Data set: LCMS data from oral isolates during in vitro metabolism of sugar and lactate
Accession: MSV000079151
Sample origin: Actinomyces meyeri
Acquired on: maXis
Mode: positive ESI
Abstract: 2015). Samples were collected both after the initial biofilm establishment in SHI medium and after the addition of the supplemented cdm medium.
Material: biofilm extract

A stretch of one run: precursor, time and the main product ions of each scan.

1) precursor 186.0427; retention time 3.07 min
Vs, above 70% of base peak at m/z 107.049.
S, 30-70% at m/z 121.065.
M, 10-30% at m/z 126.037,149.058,165.037.
W, below 10% at m/z 108.050,122.068,139.032,163.976,182.993.

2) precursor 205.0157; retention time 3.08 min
Vs, above 70% of base peak at m/z 186.044,205.017.
S, 30-70% at m/z 107.049,149.059.
M, 10-30% at m/z 108.051,118.981,121.066,132.995,186.005,187.007.

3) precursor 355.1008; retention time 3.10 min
Vs, above 70% of base peak at m/z 189.052.
M, 10-30% at m/z 186.043,187.052,190.055,205.013.
W, below 10% at m/z 121.063,149.062,223.027,241.037,355.099.

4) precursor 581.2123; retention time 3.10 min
Vs, above 70% of base peak at m/z 205.017,223.025.
S, 30-70% at m/z 224.032,241.039,371.080,415.153,433.163.
M, 10-30% at m/z 206.018,372.086,434.166.

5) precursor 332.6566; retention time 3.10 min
Vs, above 70% of base peak at m/z 107.048,156.076,237.123.
S, 30-70% at m/z 120.080,136.073,149.059,253.128.
M, 10-30% at m/z 110.072,313.102,332.656.

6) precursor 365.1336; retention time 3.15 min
Vs, above 70% of base peak at m/z 365.132.
M, 10-30% at m/z 136.937,197.137,281.039,284.140,291.891,300.123,303.798,316.248,321.105.

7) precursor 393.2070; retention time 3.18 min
Vs, above 70% of base peak at m/z 393.206.
M, 10-30% at m/z 137.035,192.905,279.107,291.935,347.186,350.209,351.973,356.040,386.864.

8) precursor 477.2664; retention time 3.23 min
Vs, above 70% of base peak at m/z 279.134.
S, 30-70% at m/z 171.147,362.202.
M, 10-30% at m/z 136.075,280.132,368.687,369.270,425.700,475.755,477.267.

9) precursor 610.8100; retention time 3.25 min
Vs, above 70% of base peak at m/z 217.135,610.810.
S, 30-70% at m/z 177.086.
M, 10-30% at m/z 129.103,155.122,172.114,245.130,573.296,601.808,602.305.

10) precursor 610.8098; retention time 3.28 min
Vs, above 70% of base peak at m/z 610.811.
S, 30-70% at m/z 217.134.
M, 10-30% at m/z 172.112,177.087,215.136,240.135,245.129,302.129,573.299,601.807.

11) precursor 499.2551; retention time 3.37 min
Vs, above 70% of base peak at m/z 314.170.
S, 30-70% at m/z 217.123,391.193,475.210.
M, 10-30% at m/z 315.177,346.151,363.176,446.218,474.206,490.257.

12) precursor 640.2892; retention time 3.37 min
Vs, above 70% of base peak at m/z 318.131.
S, 30-70% at m/z 171.073,268.124,357.169,397.176,509.261,585.251,602.022,638.361,640.291.

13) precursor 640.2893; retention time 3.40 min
Vs, above 70% of base peak at m/z 585.250.
S, 30-70% at m/z 127.084,171.077,268.136,415.175,416.185,496.764,602.030,612.310,640.291.

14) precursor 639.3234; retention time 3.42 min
Vs, above 70% of base peak at m/z 639.328.
S, 30-70% at m/z 585.251.
M, 10-30% at m/z 173.052,183.149,411.726,415.177,496.760,548.302,612.311,627.551.

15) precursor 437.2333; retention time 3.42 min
Vs, above 70% of base peak at m/z 437.234.
M, 10-30% at m/z 171.110,187.074,268.125,314.675,352.666,367.673,377.824,417.173,434.184.

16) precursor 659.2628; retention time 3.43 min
Vs, above 70% of base peak at m/z 359.069,403.439,439.834,502.235,510.206,534.714,548.227,567.741,599.164,642.011.

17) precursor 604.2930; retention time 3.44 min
Vs, above 70% of base peak at m/z 604.296.
M, 10-30% at m/z 136.075,187.099,189.084,239.100,258.126,414.223,514.264,601.291,601.792.

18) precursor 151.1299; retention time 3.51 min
Vs, above 70% of base peak at m/z 135.104.
S, 30-70% at m/z 134.095.
M, 10-30% at m/z 136.108,151.131.
W, below 10% at m/z 106.064,108.066,128.985,130.051,131.998,149.023.

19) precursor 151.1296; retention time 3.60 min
Vs, above 70% of base peak at m/z 135.104.
M, 10-30% at m/z 120.080,134.096,136.108,151.130.
W, below 10% at m/z 91.057,132.007,133.004,148.111,149.060.

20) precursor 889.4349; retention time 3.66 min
Vs, above 70% of base peak at m/z 889.437.
S, 30-70% at m/z 260.124,577.257.
M, 10-30% at m/z 171.077,189.088,261.126,290.149,398.234,446.198,517.234.

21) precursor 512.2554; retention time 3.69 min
Vs, above 70% of base peak at m/z 274.139,503.755,512.256.
S, 30-70% at m/z 294.157,503.250.
M, 10-30% at m/z 110.070,155.079,167.094,177.088,256.124.

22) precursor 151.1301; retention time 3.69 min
Vs, above 70% of base peak at m/z 135.104.
M, 10-30% at m/z 132.083,134.098,136.107,151.132.
W, below 10% at m/z 115.051,120.085,121.082,130.078,131.001.

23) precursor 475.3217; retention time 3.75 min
Vs, above 70% of base peak at m/z 475.323.
M, 10-30% at m/z 115.041,159.096,235.137,301.083,344.176,410.977,420.142,431.927,473.711.

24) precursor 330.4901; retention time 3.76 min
Vs, above 70% of base peak at m/z 283.075,319.095.
S, 30-70% at m/z 301.085,320.097.
M, 10-30% at m/z 159.015,284.079,300.102,302.086,308.108,328.248.

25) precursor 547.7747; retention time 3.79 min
Vs, above 70% of base peak at m/z 274.139,547.775.
S, 30-70% at m/z 256.130,538.769,539.270.
M, 10-30% at m/z 110.069,155.082,195.088,488.242,539.776.

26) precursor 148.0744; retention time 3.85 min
Vs, above 70% of base peak at m/z 135.104.
S, 30-70% at m/z 134.097.
M, 10-30% at m/z 115.056,120.080,124.013,128.989,146.061.
W, below 10% at m/z 91.054,99.992,148.073.

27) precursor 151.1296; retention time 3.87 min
Vs, above 70% of base peak at m/z 135.104.
S, 30-70% at m/z 134.097.
M, 10-30% at m/z 120.077,136.107,148.113,151.129.
W, below 10% at m/z 104.059,130.068,137.112,144.044.

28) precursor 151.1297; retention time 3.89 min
Vs, above 70% of base peak at m/z 135.104.
S, 30-70% at m/z 151.129.
M, 10-30% at m/z 134.094,136.107.
W, below 10% at m/z 93.079,104.010,105.068,108.080,122.088,140.920.

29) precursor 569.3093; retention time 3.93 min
Vs, above 70% of base peak at m/z 569.310.
M, 10-30% at m/z 127.086,153.061,194.123,209.071,285.127,313.659,336.970,428.019,550.256.

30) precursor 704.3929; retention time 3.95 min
Vs, above 70% of base peak at m/z 704.396.
S, 30-70% at m/z 169.132,197.127,243.131,260.158,644.008,645.005.
M, 10-30% at m/z 310.211,456.274,559.242.

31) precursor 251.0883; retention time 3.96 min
Vs, above 70% of base peak at m/z 251.088.
M, 10-30% at m/z 133.098,165.008,168.977,193.015,206.941,214.919,241.144,242.038,249.112.

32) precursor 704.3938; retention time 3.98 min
Vs, above 70% of base peak at m/z 644.010.
S, 30-70% at m/z 176.101,197.130,704.388.
M, 10-30% at m/z 327.167,356.829,565.760,642.945,645.006,650.983.

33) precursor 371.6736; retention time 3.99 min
Vs, above 70% of base peak at m/z 349.003.
S, 30-70% at m/z 347.997,360.009.
M, 10-30% at m/z 217.148,265.982,270.942,291.123,299.991,328.144,349.097.

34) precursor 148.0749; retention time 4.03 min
Vs, above 70% of base peak at m/z 135.103.
S, 30-70% at m/z 120.080,134.095.
M, 10-30% at m/z 104.010,105.033,106.004,124.016,130.963,135.059.
W, below 10% at m/z 125.012.

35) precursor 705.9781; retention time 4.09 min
Vs, above 70% of base peak at m/z 644.007.
S, 30-70% at m/z 705.978.
M, 10-30% at m/z 229.094,314.167,345.854,383.267,622.019,645.018,646.009,702.292.

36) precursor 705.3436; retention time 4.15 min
Vs, above 70% of base peak at m/z 705.341.
S, 30-70% at m/z 238.120,644.007.
M, 10-30% at m/z 221.074,257.131,290.076,308.171,589.287,622.016,638.830.

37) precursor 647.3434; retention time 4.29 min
Vs, above 70% of base peak at m/z 644.010.
S, 30-70% at m/z 645.012.
M, 10-30% at m/z 523.290,647.346.
W, below 10% at m/z 197.128,291.912,328.163,524.287,537.258,624.333.

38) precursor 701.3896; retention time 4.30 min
Vs, above 70% of base peak at m/z 644.011.
S, 30-70% at m/z 701.390.
M, 10-30% at m/z 117.072,176.132,423.182,451.002,496.561,576.935,639.312,645.009.

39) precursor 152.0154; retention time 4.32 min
Vs, above 70% of base peak at m/z 135.103,150.127.
S, 30-70% at m/z 134.095,152.015.
M, 10-30% at m/z 109.010,119.036,124.021,134.007,136.106.
W, below 10% at m/z 120.079.

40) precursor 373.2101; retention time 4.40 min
Vs, above 70% of base peak at m/z 188.098,283.202,339.008,340.663,348.998,350.005,358.010,361.014.
S, 30-70% at m/z 247.930,340.993.

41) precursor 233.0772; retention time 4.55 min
Vs, above 70% of base peak at m/z 233.077.
M, 10-30% at m/z 165.032,215.085,231.132.
W, below 10% at m/z 119.007,123.079,128.982,159.033,177.084,186.016.

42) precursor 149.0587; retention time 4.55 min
Vs, above 70% of base peak at m/z 135.103.
M, 10-30% at m/z 134.096,136.109.
W, below 10% at m/z 95.077,106.002,106.064,120.081,128.019,132.004,149.060.

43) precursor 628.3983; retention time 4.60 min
Vs, above 70% of base peak at m/z 628.403.
M, 10-30% at m/z 172.069,186.124,199.177,226.119,227.180,284.193,285.151,480.279,497.304.

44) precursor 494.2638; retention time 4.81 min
Vs, above 70% of base peak at m/z 494.265.
M, 10-30% at m/z 202.961,311.376,321.130,346.888,374.913,449.216,469.549,483.285,484.273.

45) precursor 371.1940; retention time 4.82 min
Vs, above 70% of base peak at m/z 297.992,349.002,371.199.
S, 30-70% at m/z 101.948,192.093,328.003,329.997,330.995,338.003,357.668.

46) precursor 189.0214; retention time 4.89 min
Vs, above 70% of base peak at m/z 170.047,189.022.
S, 30-70% at m/z 105.070.
M, 10-30% at m/z 105.050,128.066,135.120,144.996,156.063,161.042,165.998.

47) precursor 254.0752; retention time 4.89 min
Vs, above 70% of base peak at m/z 254.076.
S, 30-70% at m/z 195.040.
M, 10-30% at m/z 189.022,207.035,213.049,225.044,231.060,232.060,233.055,236.066.

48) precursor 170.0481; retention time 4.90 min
Vs, above 70% of base peak at m/z 105.070.
M, 10-30% at m/z 91.052,106.074,145.033,147.982,165.997,170.049.
W, below 10% at m/z 103.054,113.025,117.009.

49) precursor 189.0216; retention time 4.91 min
Vs, above 70% of base peak at m/z 189.021.
S, 30-70% at m/z 170.045.
M, 10-30% at m/z 105.072,105.089,117.005,125.986,130.071,134.097,164.942,165.993.

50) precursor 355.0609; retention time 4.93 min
Vs, above 70% of base peak at m/z 355.060.
S, 30-70% at m/z 105.071,198.079,207.029.
M, 10-30% at m/z 132.977,215.120,223.005,241.011,299.092,353.193.

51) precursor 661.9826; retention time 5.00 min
Vs, above 70% of base peak at m/z 659.982.
M, 10-30% at m/z 172.114,191.126,213.061,312.230,438.970,511.254,601.449,602.028.
W, below 10% at m/z 347.418.

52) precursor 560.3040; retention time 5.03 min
Vs, above 70% of base peak at m/z 390.899.
S, 30-70% at m/z 167.995,223.914,241.923,243.919,392.895,394.890,408.911,410.905,560.305.

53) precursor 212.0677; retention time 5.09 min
Vs, above 70% of base peak at m/z 212.068.
M, 10-30% at m/z 119.083,125.984,130.064,172.992,184.117,202.058.
W, below 10% at m/z 128.050,165.052,178.131.

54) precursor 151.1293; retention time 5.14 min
Vs, above 70% of base peak at m/z 135.103.
M, 10-30% at m/z 120.080,134.096,136.106,151.131.
W, below 10% at m/z 58.061,88.969,119.081,132.004,148.114.

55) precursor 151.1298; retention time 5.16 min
Vs, above 70% of base peak at m/z 135.103.
S, 30-70% at m/z 134.095,136.107.
M, 10-30% at m/z 106.063,132.003,151.131.
W, below 10% at m/z 117.054,119.107,120.081,137.109.

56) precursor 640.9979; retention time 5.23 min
Vs, above 70% of base peak at m/z 166.094,199.144,222.180,312.225,326.203,420.734,452.936,510.368,598.257,641.006.

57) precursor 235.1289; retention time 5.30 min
Vs, above 70% of base peak at m/z 235.130.
M, 10-30% at m/z 147.981,173.042,189.023,192.949,193.979,197.045,197.982.
W, below 10% at m/z 157.106,158.932.

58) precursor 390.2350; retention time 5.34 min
Vs, above 70% of base peak at m/z 149.023.
S, 30-70% at m/z 331.201,333.955,344.261,344.974,349.089,349.874,351.021,358.014,369.006.

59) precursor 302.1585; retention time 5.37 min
Vs, above 70% of base peak at m/z 302.161.
M, 10-30% at m/z 116.050,116.066,137.096,163.977,172.112,178.921,220.900,299.075,300.271.

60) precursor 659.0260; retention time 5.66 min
Vs, above 70% of base peak at m/z 141.067,165.106,371.208,464.431,478.978,576.310,602.028,629.018,640.999,649.994.
